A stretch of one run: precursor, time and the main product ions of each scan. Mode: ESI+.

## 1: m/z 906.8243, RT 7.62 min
90.977 [45], 158.964 [49], 226.951 [100], 294.939 [7], 362.926 [19], 430.913 [6]

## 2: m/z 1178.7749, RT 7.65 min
90.977 [19], 158.964 [38], 188.146 [4], 224.847 [7], 226.951 [100], 294.939 [6], 362.926 [33], 430.913 [35], 498.900 [7], 566.883 [3]

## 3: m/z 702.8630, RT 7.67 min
90.977 [67], 158.964 [60], 226.951 [100], 303.340 [3], 362.928 [5]

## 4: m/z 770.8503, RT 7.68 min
90.977 [65], 158.964 [55], 217.766 [5], 217.793 [8], 226.951 [100], 362.926 [10]

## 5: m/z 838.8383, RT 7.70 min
90.977 [44], 158.964 [47], 226.951 [100], 294.938 [5], 303.321 [3], 362.925 [16], 430.912 [5]

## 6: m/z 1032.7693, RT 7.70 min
80.948 [17], 90.977 [37], 139.104 [6], 158.964 [43], 167.183 [5], 216.922 [45], 226.951 [100], 276.255 [6], 303.343 [18], 352.895 [20], 362.924 [10], 396.431 [6], 420.882 [26], 430.911 [6], 722.241 [7], 915.548 [7]

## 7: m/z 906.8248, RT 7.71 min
90.977 [47], 158.964 [52], 226.951 [100], 294.939 [5], 303.332 [3], 362.926 [24], 430.914 [10]

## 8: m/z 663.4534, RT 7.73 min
55.028 [4], 57.071 [22], 136.062 [17], 137.065 [4], 224.829 [4], 224.853 [3], 251.047 [3], 327.078 [36], 383.141 [38], 439.203 [56], 495.265 [100], 551.329 [33], 607.392 [7]

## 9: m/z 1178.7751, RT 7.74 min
90.977 [25], 158.964 [35], 218.272 [22], 226.951 [100], 294.939 [5], 303.335 [4], 362.925 [26], 430.913 [27], 498.903 [5], 566.890 [3]

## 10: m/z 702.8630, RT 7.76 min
90.977 [73], 158.964 [65], 226.951 [100], 303.317 [3], 362.927 [5]

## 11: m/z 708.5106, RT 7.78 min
57.070 [20], 61.042 [5], 90.976 [4], 99.071 [4], 156.996 [4], 224.839 [10], 327.078 [14], 328.079 [11], 357.102 [5], 383.139 [32], 384.144 [26], 439.204 [39], 440.206 [56], 495.265 [44], 496.268 [100], 497.277 [5], 530.606 [4], 551.326 [21], 552.332 [52], 608.394 [40], 661.419 [4], 664.455 [10]

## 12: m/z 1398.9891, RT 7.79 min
109.044 [4], 152.064 [4], 226.952 [6], 303.307 [8], 303.349 [10], 327.078 [15], 346.103 [3], 383.140 [30], 384.145 [12], 439.202 [62], 440.206 [26], 495.266 [100], 496.267 [52], 551.327 [57], 552.335 [30], 607.391 [36], 608.395 [33], 663.455 [31], 664.458 [22], 1297.363 [5]

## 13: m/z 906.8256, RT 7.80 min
90.977 [43], 158.964 [46], 226.951 [100], 294.938 [6], 362.926 [20], 430.913 [7]

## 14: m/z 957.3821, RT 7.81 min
90.977 [100], 158.964 [75], 224.853 [7], 226.951 [60], 232.114 [4], 387.341 [4], 503.453 [4], 685.435 [35], 737.712 [4]

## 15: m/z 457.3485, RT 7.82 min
178.871 [5], 184.889 [8], 217.887 [50], 217.914 [13], 229.829 [5], 303.337 [9], 457.352 [100]

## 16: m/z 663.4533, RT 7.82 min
55.028 [4], 57.071 [26], 251.047 [4], 327.078 [42], 383.140 [53], 439.203 [68], 495.265 [100], 551.328 [37], 607.391 [8]

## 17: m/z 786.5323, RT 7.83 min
90.105 [4], 90.977 [4], 106.951 [10], 124.087 [100], 147.846 [4], 224.834 [8], 226.951 [5], 242.926 [15], 322.157 [4], 495.267 [6], 511.596 [4], 628.171 [5]

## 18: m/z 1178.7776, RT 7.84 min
90.977 [24], 158.964 [33], 226.951 [100], 294.938 [4], 303.314 [7], 303.356 [4], 362.926 [25], 430.914 [23], 498.901 [7], 566.886 [3], 722.448 [4]

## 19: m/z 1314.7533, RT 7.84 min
90.977 [16], 158.964 [29], 224.849 [5], 226.951 [100], 294.938 [5], 362.925 [25], 430.913 [32], 498.900 [10], 566.886 [7], 634.875 [3]

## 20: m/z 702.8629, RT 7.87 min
90.977 [67], 158.964 [57], 226.951 [100], 362.926 [6]

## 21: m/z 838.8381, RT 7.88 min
90.977 [47], 158.964 [51], 226.951 [100], 294.939 [6], 362.925 [17], 430.914 [5]

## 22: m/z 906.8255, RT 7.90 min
90.977 [42], 158.964 [50], 222.263 [3], 226.951 [100], 294.938 [5], 362.926 [19], 430.912 [7]

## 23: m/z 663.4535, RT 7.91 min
55.028 [5], 57.070 [26], 136.061 [40], 137.066 [5], 327.078 [37], 340.828 [4], 383.140 [49], 439.203 [65], 495.266 [100], 551.328 [50], 607.389 [10], 663.461 [17]

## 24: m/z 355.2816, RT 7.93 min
73.047 [6], 82.945 [44], 90.977 [48], 91.058 [25], 158.964 [12], 224.826 [6], 224.847 [7], 268.979 [5], 285.008 [16], 355.282 [100]

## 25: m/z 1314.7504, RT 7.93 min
90.977 [15], 158.964 [31], 226.951 [100], 294.938 [6], 303.336 [10], 362.925 [33], 415.503 [3], 430.913 [37], 472.663 [3], 498.897 [9], 566.888 [8], 634.877 [5], 1148.752 [4]

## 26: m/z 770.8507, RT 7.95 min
90.977 [62], 158.964 [55], 218.164 [7], 226.951 [100], 362.925 [10]

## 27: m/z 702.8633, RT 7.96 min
90.977 [70], 158.964 [63], 226.951 [100], 303.334 [3], 362.924 [5]

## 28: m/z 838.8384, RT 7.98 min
90.977 [46], 158.964 [48], 226.951 [100], 294.940 [5], 362.926 [19], 430.913 [5]

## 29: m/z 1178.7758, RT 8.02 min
90.977 [23], 158.964 [34], 226.951 [100], 294.938 [5], 303.337 [5], 362.926 [29], 430.913 [34], 498.897 [9], 566.886 [3]

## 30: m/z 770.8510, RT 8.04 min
90.977 [65], 158.964 [60], 226.951 [100], 362.926 [11]

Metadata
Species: Bacillus subtilis
Instrument: Q Exactive HF
Preparation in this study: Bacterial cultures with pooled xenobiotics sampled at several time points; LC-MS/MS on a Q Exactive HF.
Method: Q Exactive HF
Time: time point 6
Project: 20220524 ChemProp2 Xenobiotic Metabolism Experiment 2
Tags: cyproconazole, Asulam, sulfamethoxazole, sulfadimethoxine
